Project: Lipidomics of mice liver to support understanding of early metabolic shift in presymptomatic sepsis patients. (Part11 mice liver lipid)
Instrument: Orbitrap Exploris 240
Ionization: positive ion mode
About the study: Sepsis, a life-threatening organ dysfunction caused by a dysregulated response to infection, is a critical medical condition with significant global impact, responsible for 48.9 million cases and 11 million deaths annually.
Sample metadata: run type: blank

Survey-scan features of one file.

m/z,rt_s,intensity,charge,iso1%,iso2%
746.993,797,3.5e5,-,-,-
738.656,797,3.3e5,-,-,-
867.636,797,3.2e5,1,86,-
777.947,797,3.2e5,-,-,-
854.502,797,3.0e5,-,-,-
865.137,797,2.9e5,-,-,-
743.437,797,2.9e5,-,-,-
772.788,797,2.7e5,-,-,-
810.970,797,2.7e5,-,-,-
758.445,797,2.6e5,-,-,-
952.702,797,2.5e5,-,-,-
722.528,798,1.2e6,1,59,-
810.597,798,7.9e5,1,82,58
790.466,798,7.7e5,-,-,-
792.460,798,7.0e5,-,-,-
805.095,798,7.0e5,-,-,-
776.017,798,6.9e5,-,-,-
812.347,798,6.8e5,2,55,-
782.244,798,6.7e5,3,94,-
927.690,798,6.6e5,-,-,-
825.232,798,6.4e5,-,-,-
772.195,798,6.1e5,-,-,-
824.982,798,6.0e5,2,64,-
804.970,798,5.7e5,-,-,-
825.106,798,5.6e5,-,-,-
774.459,798,5.6e5,-,-,-
764.673,798,5.6e5,-,-,-
775.908,798,5.4e5,3,83,-
782.467,798,5.2e5,-,-,-
838.114,798,5.2e5,2,52,-
798.590,798,5.1e5,-,-,-
783.577,798,5.1e5,-,-,-
741.882,798,4.8e5,-,-,-
854.127,798,4.7e5,-,-,-
786.830,798,4.5e5,-,-,-
850.625,798,4.5e5,-,-,-
857.633,798,4.3e5,-,-,-
825.356,798,4.2e5,-,-,-
848.873,798,4.2e5,-,-,-
863.506,798,4.2e5,-,-,-
749.552,798,4.2e5,-,-,-
845.119,798,4.1e5,2,63,-
850.501,798,4.1e5,-,-,-
799.465,798,4.1e5,-,-,-
756.897,798,3.9e5,-,-,-
738.877,798,3.9e5,-,-,-
808.261,798,3.7e5,3,152,-
792.707,798,3.7e5,-,-,-
863.635,798,3.7e5,-,-,-
881.648,798,3.6e5,-,-,-
800.254,798,3.1e5,-,-,-
779.356,798,3.0e5,-,-,-
774.196,798,2.8e5,-,-,-
768.694,798,2.7e5,-,-,-
1053.279,798,2.6e5,-,-,-
759.562,799,1.0e6,-,-,-
801.589,799,8.8e5,-,-,-
819.603,799,8.8e5,-,-,-
797.030,799,7.4e5,-,-,-
758.115,799,6.8e5,-,-,-
769.346,799,6.4e5,-,-,-
805.148,799,6.3e5,-,-,-
785.689,799,6.2e5,-,-,-
782.355,799,5.9e5,-,-,-
793.584,799,5.9e5,-,-,-
788.914,799,5.5e5,-,-,-
739.550,799,5.5e5,-,-,-
743.547,799,5.5e5,-,-,-
852.250,799,5.4e5,-,-,-
801.340,799,5.3e5,-,-,-
846.625,799,5.2e5,2,148,-
730.539,799,5.1e5,-,-,-
852.627,799,5.1e5,-,-,-
793.695,799,5.1e5,-,-,-
839.618,799,4.9e5,-,-,-
917.673,799,4.9e5,-,-,-
759.671,799,4.9e5,-,-,-
950.704,799,4.7e5,-,-,-
748.217,799,4.7e5,3,139,-
852.501,799,4.6e5,-,-,-
939.099,799,4.4e5,-,-,-
803.216,799,4.4e5,-,-,-
828.859,799,4.3e5,-,-,-
1169.365,799,4.3e5,-,-,-
754.557,799,4.2e5,3,122,-
814.223,799,4.2e5,2,77,-
741.993,799,4.2e5,-,-,-
749.998,799,4.2e5,-,-,-
837.989,799,4.1e5,-,-,-
799.340,799,4.0e5,-,-,-
826.609,799,4.0e5,2,114,-
845.497,799,3.9e5,-,-,-
826.734,799,3.8e5,-,-,-
843.244,799,3.7e5,-,-,-
788.798,799,3.7e5,-,-,-
854.377,799,3.7e5,-,-,-
792.251,799,3.7e5,3,186,-
777.828,799,3.6e5,-,-,-
754.667,799,3.5e5,-,-,-
800.144,799,3.4e5,-,-,-
766.009,799,3.4e5,3,138,-
857.755,799,3.3e5,-,-,-
992.738,799,3.3e5,-,-,-
769.679,799,3.2e5,-,-,-
748.334,799,3.1e5,-,-,-
859.753,799,3.0e5,-,-,-
1140.844,799,2.8e5,-,-,-
203.086,799,2.7e5,-,-,-
939.499,799,2.6e5,-,-,-
202.078,799,1.2e6,-,-,-
772.569,799,1.2e6,-,-,-
766.235,799,1.0e6,-,-,-
788.581,799,9.4e5,-,-,-
806.597,799,6.6e5,-,-,-
801.468,799,6.5e5,3,78,-
819.724,799,5.9e5,-,-,-
771.013,799,5.6e5,-,-,-
798.476,799,5.4e5,-,-,-
806.711,799,5.4e5,-,-,-
772.457,799,5.3e5,-,-,-
919.674,799,5.3e5,-,-,-
797.587,799,5.3e5,-,-,-
1183.874,799,5.1e5,-,-,-
806.480,799,5.0e5,-,-,-
783.800,799,5.0e5,3,101,-
787.025,799,4.9e5,3,99,-
826.858,799,4.8e5,-,-,-
784.021,799,4.7e5,-,-,-
859.506,799,4.7e5,-,-,-
771.124,799,4.6e5,-,-,-
756.668,799,4.6e5,-,-,-
797.714,799,4.5e5,2,84,-
806.968,799,4.5e5,-,-,-
793.962,799,4.4e5,2,86,-
783.327,799,4.2e5,-,-,-
852.376,799,4.2e5,-,-,-
767.565,799,4.2e5,-,-,-
761.227,799,4.1e5,3,190,-
939.301,799,4.1e5,-,-,-
759.446,799,3.9e5,3,142,-
792.137,799,3.8e5,-,-,-
814.099,799,3.8e5,-,-,-
795.427,799,3.8e5,-,-,-
813.042,799,3.7e5,-,-,-
821.353,799,3.7e5,-,-,-
821.107,799,3.7e5,-,-,-
746.663,799,3.6e5,-,-,-
368.425,799,3.4e5,-,-,-
880.854,799,3.0e5,-,-,-
867.136,799,2.8e5,-,-,-
752.891,799,2.5e5,-,-,-
1006.727,799,2.5e5,-,-,-
846.233,799,2.4e5,2,138,-
786.086,799,2.1e5,-,-,-
774.126,800,8.0e5,-,-,-
777.461,800,7.6e5,-,-,-
764.569,800,7.1e5,-,-,-
821.605,800,7.0e5,-,-,-
821.481,800,6.1e5,-,-,-
848.624,800,5.5e5,-,-,-
841.617,800,5.5e5,-,-,-
834.116,800,5.5e5,-,-,-
848.746,800,5.3e5,-,-,-
777.237,800,5.2e5,3,129,-
787.245,800,5.2e5,-,-,-
808.150,800,5.1e5,-,-,-
839.742,800,5.1e5,-,-,-
795.256,800,5.0e5,3,128,-
767.788,800,4.8e5,-,-,-
828.734,800,4.8e5,-,-,-
796.585,800,4.7e5,3,120,-
835.990,800,4.6e5,-,-,-
812.932,800,4.5e5,-,-,-
855.878,800,4.5e5,-,-,-
785.246,800,4.3e5,3,199,-
841.369,800,4.3e5,-,-,-
813.974,800,4.2e5,-,-,-
788.703,800,4.0e5,-,-,-
780.796,800,4.0e5,-,-,-
816.480,800,3.9e5,1,80,-
801.925,800,3.9e5,-,-,-
950.906,800,3.8e5,-,-,-
798.255,800,3.8e5,-,-,-
753.000,800,3.8e5,-,-,-
805.037,800,3.8e5,-,-,-
790.360,800,3.7e5,-,-,-
962.316,800,3.7e5,-,-,-
816.599,800,3.6e5,-,-,-
835.738,800,3.5e5,2,117,-
839.493,800,3.4e5,-,-,-
812.224,800,3.4e5,-,-,-
801.215,800,3.3e5,-,-,-
916.285,800,3.2e5,-,-,-
795.714,800,3.2e5,-,-,-
870.639,800,3.2e5,-,-,-
832.236,800,3.1e5,-,-,-
1198.385,800,2.9e5,2,106,-
872.647,800,2.8e5,-,-,-
1183.623,800,2.7e5,2,130,-
939.696,800,2.6e5,-,-,-
